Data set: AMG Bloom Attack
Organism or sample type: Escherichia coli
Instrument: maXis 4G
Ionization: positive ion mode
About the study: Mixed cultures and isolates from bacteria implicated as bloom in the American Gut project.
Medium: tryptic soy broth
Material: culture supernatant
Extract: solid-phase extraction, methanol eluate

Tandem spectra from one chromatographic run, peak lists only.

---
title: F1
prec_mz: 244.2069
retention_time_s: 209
x: [84.0850, 98.0705, 105.0792, 118.0935, 119.0948, 120.0895, 127.1149, 137.0800, 148.0514, 154.0861, 158.1030, 177.1144, 188.0829, 197.1491, 218.1051, 237.1101, 242.1472, 242.1711]
relInt: [8.7, 9.1, 12.8, 100.0, 16.1, 37.9, 13.1, 8.1, 9.7, 23.2, 8.7, 12.4, 10.4, 10.1, 8.7, 11.4, 9.7, 13.4]

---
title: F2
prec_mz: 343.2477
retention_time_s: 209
x: [86.1017, 111.0969, 116.0770, 118.0954, 119.0974, 132.1105, 156.0884, 183.1568, 184.1452, 186.0944, 198.1626, 214.1494, 240.1037, 240.2501, 241.2518, 243.1500, 319.0766, 335.1726]
relInt: [96.6, 13.7, 49.4, 42.5, 14.6, 47.2, 33.9, 16.7, 40.8, 25.8, 64.4, 21.0, 15.0, 100.0, 17.2, 16.7, 34.8, 64.4]

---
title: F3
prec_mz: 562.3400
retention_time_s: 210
x: [84.0500, 118.0935, 120.0856, 195.1229, 199.1211, 217.1480, 227.1178, 229.1232, 229.1683, 245.1325, 263.1522, 292.1810, 295.1815, 342.2021, 344.2026, 455.2880, 486.2923, 559.3787]
relInt: [47.6, 81.4, 59.3, 42.8, 30.7, 67.1, 78.4, 32.5, 42.4, 51.5, 35.5, 35.5, 92.6, 30.3, 100.0, 37.7, 63.2, 35.1]

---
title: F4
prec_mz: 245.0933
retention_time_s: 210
x: [95.0655, 110.0213, 118.0905, 120.0875, 124.0933, 124.9959, 132.1078, 133.0783, 151.0859, 154.0846, 161.0820, 168.1406, 198.1631, 216.1284, 217.1442, 226.2269, 234.1176, 245.0938]
relInt: [9.9, 11.8, 22.5, 55.7, 10.7, 12.2, 10.7, 10.3, 10.7, 8.8, 9.9, 11.8, 9.2, 9.5, 9.9, 9.5, 14.9, 100.0]

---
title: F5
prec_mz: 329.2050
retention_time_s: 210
x: [94.0320, 106.0337, 119.9639, 120.0501, 148.0833, 149.0875, 152.0013, 152.0405, 156.0830, 173.0454, 194.1036, 208.1101, 209.1159, 223.1486, 244.1438, 281.0785, 300.2528, 329.2051]
relInt: [8.2, 3.5, 2.3, 2.6, 100.0, 8.7, 2.4, 2.7, 2.2, 2.2, 2.4, 86.3, 10.1, 2.1, 3.9, 2.6, 2.6, 63.8]

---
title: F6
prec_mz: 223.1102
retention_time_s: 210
x: [76.0151, 80.0320, 93.0390, 114.0462, 121.0359, 122.0987, 147.1003, 149.0313, 150.0366, 150.1003, 163.1609, 167.0415, 177.0639, 177.1736, 178.0647, 188.1375, 197.1428, 205.1741]
relInt: [1.8, 1.6, 1.5, 1.7, 4.7, 2.2, 1.5, 100.0, 11.3, 1.5, 1.7, 1.8, 34.8, 1.6, 5.3, 1.6, 1.6, 1.7]

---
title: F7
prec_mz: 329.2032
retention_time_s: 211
x: [94.0326, 119.1059, 130.0718, 137.0542, 144.0547, 144.0863, 148.0834, 149.0849, 197.1358, 208.1076, 208.1391, 209.1151, 211.1530, 245.1309, 261.1656, 284.2131, 297.1424, 329.2045]
relInt: [7.9, 1.6, 3.8, 1.7, 1.6, 3.0, 100.0, 9.7, 1.6, 81.0, 1.6, 8.8, 1.6, 3.4, 1.7, 1.7, 1.7, 89.2]

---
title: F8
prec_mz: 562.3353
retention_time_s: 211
x: [84.0471, 130.0704, 199.1158, 217.0960, 218.1048, 227.1158, 243.1035, 245.1206, 249.1751, 250.1777, 256.1117, 257.1221, 295.1801, 312.2140, 344.1991, 431.1961, 432.1935, 486.2968]
relInt: [12.8, 54.5, 14.9, 16.6, 19.2, 28.4, 17.2, 62.2, 34.0, 13.4, 24.6, 72.6, 28.3, 14.9, 39.6, 100.0, 41.6, 24.3]

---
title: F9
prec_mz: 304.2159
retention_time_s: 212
x: [137.0741, 148.0565, 168.0653, 177.1000, 178.1089, 190.0691, 190.1076, 191.0723, 191.1073, 204.1218, 218.1046, 219.1064, 220.1532, 247.0836, 248.1508, 249.1554, 275.1692, 304.2155]
relInt: [1.3, 2.4, 1.4, 1.9, 2.4, 2.4, 5.8, 1.7, 1.4, 2.6, 5.6, 7.2, 1.7, 1.4, 27.7, 4.2, 5.9, 100.0]

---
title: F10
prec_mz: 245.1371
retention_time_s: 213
x: [106.0898, 118.0883, 120.0854, 145.0845, 154.0799, 172.1207, 190.0684, 198.2379, 215.0754, 217.0831, 217.1374, 226.1866, 234.1042, 245.1375]
relInt: [10.4, 7.6, 15.5, 8.8, 30.7, 9.6, 10.4, 9.2, 9.2, 9.2, 9.2, 8.0, 10.8, 100.0]

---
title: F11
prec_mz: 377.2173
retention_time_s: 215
x: [103.0542, 120.0833, 121.0818, 144.0820, 147.0541, 148.0766, 149.0816, 166.0869, 167.1187, 192.0781, 220.0704, 229.1567, 232.1332, 256.0977, 287.1504, 288.1551, 315.1504, 331.1302]
relInt: [18.5, 100.0, 30.2, 23.3, 14.3, 63.4, 21.0, 82.2, 22.3, 31.2, 15.6, 28.3, 17.2, 16.9, 39.8, 15.6, 54.2, 22.9]

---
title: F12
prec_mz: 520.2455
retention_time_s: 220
x: [86.0931, 136.0745, 155.0844, 229.1537, 249.1611, 258.0481, 264.1063, 310.1513, 326.1030, 328.1123, 352.1295, 463.7023, 464.2033, 464.7029, 466.1901, 475.1775, 485.2487, 520.2429]
relInt: [2.6, 10.6, 2.7, 4.3, 9.7, 3.2, 3.4, 4.0, 2.3, 2.5, 2.4, 45.5, 25.1, 6.9, 3.3, 2.8, 2.4, 100.0]

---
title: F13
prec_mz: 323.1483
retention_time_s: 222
x: [86.0974, 98.9859, 130.0661, 145.0447, 150.0930, 159.0217, 164.1125, 167.0300, 179.0864, 194.1148, 198.0822, 230.0212, 247.1517, 271.0963, 286.0279, 303.0811, 317.1006, 323.1469]
relInt: [8.0, 16.5, 5.2, 5.2, 5.0, 5.4, 5.9, 7.2, 5.2, 5.2, 4.6, 5.2, 4.8, 4.8, 5.0, 5.4, 11.5, 100.0]

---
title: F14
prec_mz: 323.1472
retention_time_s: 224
x: [133.0471, 138.9594, 182.0998, 185.1677, 197.1331, 199.0726, 206.0913, 251.1235, 251.8031, 261.1308, 268.0663, 271.1006, 280.1882, 289.7211, 303.1454, 305.2137, 317.1096, 323.1481]
relInt: [4.3, 4.7, 4.7, 5.2, 6.1, 7.0, 4.7, 9.7, 5.4, 5.4, 6.3, 4.7, 22.9, 4.5, 4.7, 5.6, 10.2, 100.0]

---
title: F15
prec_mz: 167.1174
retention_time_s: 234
x: [74.9283, 84.9579, 96.0526, 111.0514, 116.9837, 118.9514, 125.9831, 126.0254, 134.0829, 139.0888, 139.1247, 143.9969, 148.0933, 150.9589, 153.0503, 159.0384, 162.0070, 167.1152]
relInt: [9.9, 78.5, 8.8, 6.6, 7.7, 8.0, 26.6, 8.4, 7.7, 8.4, 32.8, 21.2, 9.5, 11.7, 13.5, 10.9, 27.7, 100.0]

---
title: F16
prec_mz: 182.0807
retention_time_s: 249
x: [102.9474, 120.9896, 121.0730, 123.0884, 138.0656, 138.1011, 139.0844, 147.0551, 150.9857, 153.1405, 155.1183, 156.1374, 163.0887, 163.1133, 164.0780, 165.1012, 169.0775, 182.0841]
relInt: [13.0, 17.3, 21.2, 15.4, 22.6, 13.5, 19.7, 13.5, 14.9, 47.6, 33.7, 13.9, 13.0, 13.9, 19.7, 28.4, 15.4, 100.0]

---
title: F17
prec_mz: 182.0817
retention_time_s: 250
x: [79.0436, 110.0740, 122.0850, 133.9828, 135.0987, 136.0998, 138.0557, 140.0583, 153.1406, 155.1167, 159.0492, 159.9681, 164.0715, 165.0989, 166.1006, 168.0661, 169.0532, 182.0837]
relInt: [8.3, 10.4, 10.8, 8.3, 10.4, 8.3, 9.4, 13.2, 59.7, 23.3, 11.1, 20.5, 12.8, 15.3, 9.7, 20.5, 9.4, 100.0]

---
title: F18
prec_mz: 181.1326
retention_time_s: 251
x: [81.0330, 106.0321, 109.9320, 110.0692, 122.0588, 133.0797, 135.0983, 139.0589, 139.0883, 140.0706, 147.0841, 151.1393, 153.1270, 153.1701, 154.1446, 163.0825, 164.0770, 181.1335]
relInt: [23.4, 16.8, 18.2, 25.5, 19.7, 22.6, 19.0, 10.2, 21.2, 21.2, 17.5, 16.8, 13.1, 27.7, 18.2, 19.7, 23.4, 100.0]

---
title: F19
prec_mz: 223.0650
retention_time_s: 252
x: [88.0217, 91.0541, 96.0841, 114.0532, 120.0879, 123.0440, 144.9839, 151.0151, 155.1111, 156.9797, 161.1122, 163.0779, 167.0243, 169.1311, 191.0965, 198.9584, 207.0286, 209.0092]
relInt: [100.0, 97.5, 57.5, 75.0, 95.0, 72.5, 67.5, 52.5, 57.5, 65.0, 87.5, 55.0, 60.0, 62.5, 95.0, 77.5, 72.5, 82.5]

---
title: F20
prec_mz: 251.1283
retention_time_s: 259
x: [148.8974, 158.0161, 166.0011, 174.0406, 180.1073, 184.9271, 199.1028, 205.0925, 211.1504, 228.1052, 229.1099, 251.1284]
relInt: [8.9, 11.3, 12.8, 6.9, 15.8, 11.3, 16.3, 5.9, 11.8, 5.4, 24.1, 100.0]

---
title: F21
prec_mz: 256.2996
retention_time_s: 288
x: [84.0323, 119.0866, 144.0977, 170.1384, 187.1682, 193.9728, 195.1098, 197.0133, 197.1275, 198.1338, 211.1467, 213.1393, 229.0401, 236.1004, 241.1087, 248.1287, 252.9609, 256.2985]
relInt: [8.9, 8.5, 16.9, 11.7, 9.7, 8.9, 8.5, 10.5, 8.1, 8.5, 11.3, 8.5, 8.5, 17.7, 8.5, 10.9, 9.7, 100.0]

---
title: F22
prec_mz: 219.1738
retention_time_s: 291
x: [84.0790, 119.0870, 131.0019, 131.0841, 136.0807, 141.0014, 145.1032, 168.9946, 176.9530, 183.1039, 188.1019, 188.9365, 190.0367, 190.1121, 201.1009, 214.8929, 215.0247, 219.1739]
relInt: [2.6, 4.6, 4.2, 3.2, 3.0, 4.6, 3.2, 3.9, 4.6, 4.4, 6.2, 3.9, 2.7, 3.9, 6.4, 3.2, 3.2, 100.0]

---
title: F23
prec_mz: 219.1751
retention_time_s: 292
x: [108.0521, 131.0861, 133.0634, 174.0524, 177.0170, 179.0023, 202.1016, 203.1385]
relInt: [81.8, 34.1, 34.1, 34.1, 56.8, 38.6, 45.5, 100.0]

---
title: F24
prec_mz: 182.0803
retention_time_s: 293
x: [86.0982, 97.9717, 110.0317, 110.0662, 123.0913, 125.0658, 138.0771, 138.1130, 153.1393, 154.1059, 155.0758, 155.1172, 161.0280, 164.0733, 166.1069, 167.0831, 179.0088, 182.0782]
relInt: [12.7, 10.9, 13.5, 10.0, 10.0, 11.8, 13.1, 11.4, 30.6, 13.1, 11.8, 37.1, 14.0, 18.8, 12.7, 12.2, 12.2, 100.0]

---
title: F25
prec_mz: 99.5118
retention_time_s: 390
x: [79.0030, 88.0017, 89.0021, 97.0083, 97.0282, 98.0049]
relInt: [13.4, 16.7, 16.7, 100.0, 15.8, 15.8]

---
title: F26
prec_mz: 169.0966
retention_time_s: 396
x: [93.0558, 98.0947, 120.8371, 127.1186, 140.0901, 146.0172, 169.0938]
relInt: [12.1, 4.9, 8.5, 10.3, 8.5, 13.4, 100.0]

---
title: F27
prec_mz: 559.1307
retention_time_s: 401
x: [98.0614, 223.0639, 224.0635, 225.0489, 227.0231, 228.0358, 269.9921, 286.0111, 300.0683, 301.0586, 302.0696, 355.0934, 356.0710, 357.0650, 358.0608, 371.0997, 372.1055, 559.1303]
relInt: [2.8, 6.6, 2.9, 10.0, 5.0, 2.8, 3.0, 3.9, 3.9, 4.2, 2.8, 2.8, 3.9, 5.8, 3.4, 2.8, 4.5, 100.0]

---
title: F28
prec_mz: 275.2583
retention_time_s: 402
x: [80.9460, 86.0930, 98.0322, 106.0852, 152.0662, 187.1322, 223.0616, 251.9084, 256.1605, 258.2508, 259.1323]
relInt: [62.5, 50.0, 62.5, 62.5, 56.3, 81.3, 100.0, 37.5, 59.4, 100.0, 75.0]

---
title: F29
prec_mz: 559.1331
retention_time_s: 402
x: [186.1042, 194.2300, 210.0186, 224.0654, 225.0604, 252.0526, 262.9330, 284.8127, 285.0519, 302.2148, 303.1034, 309.1841, 334.9167, 354.1692, 357.0703, 465.0789, 517.1321, 559.1284]
relInt: [6.2, 7.0, 6.8, 6.8, 8.6, 6.2, 6.8, 6.5, 6.2, 9.4, 8.1, 6.8, 8.3, 7.3, 17.4, 7.0, 7.0, 100.0]

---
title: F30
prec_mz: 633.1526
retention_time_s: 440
x: [162.9045, 191.0034, 207.0289, 209.0173, 215.9818, 223.0618, 225.0394, 266.9940, 267.9910, 283.0490, 335.0266, 357.0652, 371.1007, 373.0980, 374.0817, 443.1611, 447.1212, 633.1484]
relInt: [2.2, 2.2, 2.2, 3.0, 2.4, 4.5, 6.6, 3.2, 3.1, 3.2, 2.0, 5.1, 6.7, 4.3, 2.4, 2.2, 2.4, 100.0]
